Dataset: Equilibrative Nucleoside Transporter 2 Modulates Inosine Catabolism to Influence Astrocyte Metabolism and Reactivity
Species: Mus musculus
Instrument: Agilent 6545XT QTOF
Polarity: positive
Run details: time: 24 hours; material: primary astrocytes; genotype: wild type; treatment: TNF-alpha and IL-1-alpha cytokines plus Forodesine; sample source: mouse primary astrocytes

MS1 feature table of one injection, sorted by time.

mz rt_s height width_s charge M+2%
139.972 72 8.9e2 10 - -
195.137 73 8.2e2 2 - -
726.880 73 5.0e2 21 - -
111.044 73 4.9e2 8 - -
141.969 73 3.4e2 6 - -
723.923 73 3.4e2 4 - -
279.157 73 2.8e2 3 - -
373.936 73 5.0e2 14 - -
209.154 73 4.5e2 5 - -
389.911 73 3.4e2 4 - -
724.884 73 3.1e2 4 - -
99.044 74 1.1e3 10 - -
375.934 74 5.4e2 20 - -
487.961 74 3.8e2 6 - -
142.091 74 3.4e2 4 - -
391.908 74 3.1e2 4 - -
211.169 74 2.9e2 4 - -
149.096 74 2.8e2 4 - -
79.054 74 1.3e3 5 - -
113.060 74 1.2e3 13 - -
167.107 74 1.1e3 10 - -
101.060 74 9.7e2 22 - -
101.040 74 5.4e2 4 - -
157.943 74 5.3e2 7 - -
227.158 74 3.9e2 4 - -
151.112 74 3.8e2 5 - -
313.162 74 3.0e2 4 - -
245.100 74 2.8e2 2 - -
226.180 74 2.5e2 3 - -
107.072 75 1.3e3 5 - -
81.070 75 1.3e3 7 - -
317.173 75 8.1e2 4 - -
139.087 75 6.1e2 17 - -
155.107 75 5.1e2 8 - -
165.090 75 4.4e2 5 - -
277.180 75 4.3e2 3 - -
240.195 75 4.1e2 3 - -
531.389 75 4.0e2 3 - -
255.193 75 3.8e2 6 - -
166.060 75 3.8e2 9 - -
135.117 75 3.7e2 6 - -
204.139 75 3.6e2 3 - -
134.063 75 3.6e2 3 - -
98.006 75 3.6e2 2 - -
203.976 75 3.5e2 4 - -
316.320 75 3.3e2 4 - -
106.065 75 1.3e3 5 - -
120.081 75 1.2e3 5 - -
154.123 75 1.1e3 5 - -
235.019 75 1.0e3 5 - -
176.875 75 7.5e2 7 - -
55.054 75 7.1e2 9 - -
180.138 75 5.2e2 4 - -
239.127 75 4.3e2 6 - -
147.092 75 3.9e2 3 - -
211.133 75 3.9e2 9 - -
172.112 75 3.7e2 4 - -
193.143 75 3.2e2 2 - -
95.086 76 1.2e3 9 - -
159.059 76 8.9e2 6 - -
84.003 76 6.5e2 6 - -
226.158 76 5.8e2 5 - -
248.052 76 5.6e2 2 - -
55.989 76 5.3e2 5 - -
182.153 76 4.7e2 5 - -
57.034 76 3.6e2 5 - -
77.038 76 1.5e3 6 - -
118.013 76 7.6e2 6 - -
176.143 76 6.6e2 5 - -
88.112 76 6.5e2 4 - -
124.111 76 6.4e2 4 - -
461.042 76 6.4e2 5 - -
205.133 76 5.9e2 4 - -
135.104 76 5.7e2 4 - -
191.154 76 5.2e2 4 - -
141.065 76 4.3e2 3 - -
222.149 76 3.7e2 4 - -
90.091 76 3.6e2 4 - -
191.117 76 2.8e2 2 - -
178.158 77 1.3e3 5 - -
237.195 77 1.2e3 5 - -
198.149 77 1.2e3 4 - -
121.101 77 1.2e3 6 - -
372.140 77 1.1e3 3 - -
212.143 77 1.1e3 5 - -
102.128 77 9.7e2 5 - -
288.289 77 9.7e2 9 - -
139.075 77 9.5e2 8 - -
175.152 77 9.0e2 5 - -
170.117 77 8.3e2 5 - -
114.092 77 7.2e2 14 - -
181.123 77 6.7e2 8 - -
140.107 77 6.4e2 4 - -
178.122 77 6.2e2 5 - -
164.106 77 5.3e2 4 - -
126.091 77 5.2e2 3 - -
213.146 77 4.9e2 5 - -
329.157 77 4.5e2 6 - -
491.357 77 4.4e2 5 - -
265.133 77 4.2e2 5 - -
